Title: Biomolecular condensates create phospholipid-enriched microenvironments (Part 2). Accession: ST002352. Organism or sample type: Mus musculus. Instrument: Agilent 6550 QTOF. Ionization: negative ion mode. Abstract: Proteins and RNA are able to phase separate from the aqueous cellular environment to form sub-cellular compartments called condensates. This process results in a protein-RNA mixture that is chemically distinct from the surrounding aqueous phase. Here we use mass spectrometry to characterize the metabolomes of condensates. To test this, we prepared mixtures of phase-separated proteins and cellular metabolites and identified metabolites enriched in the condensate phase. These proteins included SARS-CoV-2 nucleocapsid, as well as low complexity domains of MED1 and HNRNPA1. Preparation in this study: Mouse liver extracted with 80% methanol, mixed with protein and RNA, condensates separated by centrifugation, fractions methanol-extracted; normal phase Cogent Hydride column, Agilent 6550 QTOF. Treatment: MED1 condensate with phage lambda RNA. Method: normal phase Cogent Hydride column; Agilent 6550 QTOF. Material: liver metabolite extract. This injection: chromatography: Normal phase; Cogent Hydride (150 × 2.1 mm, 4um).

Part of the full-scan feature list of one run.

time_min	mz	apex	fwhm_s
18.97	141.017	4.6e5	72
19.07	123.044	5.1e4	330
19.19	108.996	1.2e5	561
19.22	145.039	2.3e5	545
19.65	289.281	5.8e4	12
20.13	289.285	5.6e4	11
20.97	289.279	5.3e4	7
22.84	337.899	1.3e5	169
22.86	290.948	5.8e4	188
22.86	396.867	5.3e4	144
22.88	350.915	6.2e5	177
22.88	484.881	4.1e5	143
22.88	440.874	2.3e5	146
22.88	454.889	6.9e4	145
22.88	691.831	6.5e4	135
22.89	338.897	9.5e4	172
22.89	292.946	8.6e4	139
22.89	276.932	8.6e4	181
22.89	482.887	6.5e4	136
22.89	234.923	6.5e4	148
22.89	442.871	5.0e4	145
22.91	380.907	6.4e5	168
22.91	258.922	3.6e5	196
22.91	394.922	3.0e5	155
22.91	292.892	1.7e5	198
22.91	257.925	9.3e4	187
22.91	233.925	7.6e4	152
22.91	273.937	5.5e4	185
22.93	379.910	3.1e5	160
22.93	352.913	1.1e5	174
22.93	310.903	1.1e5	193
22.93	169.018	7.7e4	617
22.93	286.954	6.8e4	200
22.93	586.860	5.2e4	129
22.93	590.853	4.9e4	144
22.94	272.937	2.6e5	197
22.94	485.880	1.6e5	140
22.94	364.930	1.5e5	172
22.94	486.878	9.7e4	141
22.94	544.848	8.4e4	140
22.94	259.921	7.4e4	187
22.94	362.896	6.7e4	151
22.94	562.858	6.7e4	139
22.94	543.851	5.7e4	128
22.94	561.861	4.8e4	144
22.96	336.899	5.7e5	187
22.96	588.854	1.7e5	136
22.96	351.915	1.6e5	175
22.96	335.903	1.4e5	178
22.96	441.874	7.8e4	138
22.96	497.899	7.3e4	138
22.96	408.937	7.1e4	148
22.96	260.956	4.7e4	133
22.98	349.918	1.6e5	170
22.98	154.949	9.1e4	349
22.98	260.919	7.6e4	191
22.98	692.828	7.1e4	134
22.99	155.002	3.3e5	658
22.99	587.857	1.4e5	137
22.99	393.925	1.3e5	157
23.01	439.877	1.1e5	145
23.02	246.941	2.1e5	153
23.04	232.925	4.5e5	153
23.04	483.883	2.7e5	141
23.04	186.974	2.5e5	354
23.04	498.896	1.1e5	138
23.04	589.854	7.8e4	135
23.06	271.941	6.0e4	190
23.07	274.934	5.0e4	206
23.11	602.869	5.0e4	121
23.12	172.958	3.9e5	357
23.12	200.990	6.0e4	356
23.12	173.958	4.6e4	282
23.21	302.929	1.3e5	186
23.59	340.001	4.9e4	191
23.62	315.948	4.8e4	185
23.72	301.932	6.4e4	185
23.80	424.913	5.1e4	155
23.85	212.971	5.7e4	305
23.97	307.104	6.5e4	105
24.02	316.945	9.7e4	186
24.07	305.100	2.9e6	107
24.07	290.100	7.4e5	105
24.89	292.088	2.0e6	103
24.98	293.089	3.5e5	106
25.08	138.988	7.7e4	513
25.42	153.004	8.3e4	213
25.66	61.988	5.6e4	87
26.07	164.985	4.7e4	61
26.12	313.065	6.6e4	47
26.18	262.039	3.6e5	8
26.18	263.035	2.4e5	8
26.18	261.042	2.3e5	8
26.18	141.017	2.3e5	54
26.18	306.046	8.9e4	7
26.18	260.046	7.5e4	8
26.18	305.050	7.1e4	8
26.18	149.025	6.0e4	9
26.18	307.042	5.0e4	8
26.20	218.032	4.7e5	8
